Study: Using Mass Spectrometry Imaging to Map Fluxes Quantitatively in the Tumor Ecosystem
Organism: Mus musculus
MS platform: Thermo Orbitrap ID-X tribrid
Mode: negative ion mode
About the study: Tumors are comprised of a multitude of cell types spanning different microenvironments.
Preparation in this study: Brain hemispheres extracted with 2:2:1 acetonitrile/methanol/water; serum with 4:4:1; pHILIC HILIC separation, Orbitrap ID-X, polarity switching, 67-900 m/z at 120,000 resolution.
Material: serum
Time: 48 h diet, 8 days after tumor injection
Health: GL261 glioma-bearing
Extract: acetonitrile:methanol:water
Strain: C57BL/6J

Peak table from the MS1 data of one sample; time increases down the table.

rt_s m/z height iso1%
840 355.873 2.4e4 -
840 408.855 2.3e4 -
840 456.834 2.1e4 -
840 522.807 2.0e4 -
840 375.869 1.7e4 -
840 840.700 1.2e4 -
840 280.921 1.2e4 -
840 94.993 9.6e3 -
840 182.934 5.4e3 -
840 734.736 5.2e3 -
840 196.934 4.1e3 -
840 332.901 3.1e3 -
843 350.871 1.3e5 -
843 416.843 8.7e4 -
843 284.898 2.1e4 -
843 628.771 1.6e4 -
843 256.917 1.6e4 -
843 500.826 1.1e4 -
843 562.799 9.6e3 -
843 401.851 6.5e3 -
843 394.884 6.1e3 -
843 246.903 5.4e3 -
843 438.848 3.6e3 -
843 352.866 3.0e3 -
843 372.879 3.0e3 -
845 178.934 3.2e4 -
845 256.920 1.3e4 -
845 288.895 1.0e4 -
845 380.851 8.9e3 -
845 446.823 7.0e3 -
845 206.911 4.7e3 -
845 196.944 4.6e3 -
845 196.945 3.9e3 -
845 266.913 3.2e3 -
847 138.942 5.9e4 -
847 260.880 4.1e4 -
847 326.852 2.9e4 -
847 274.887 2.2e4 -
847 366.844 2.0e4 -
847 432.816 1.8e4 -
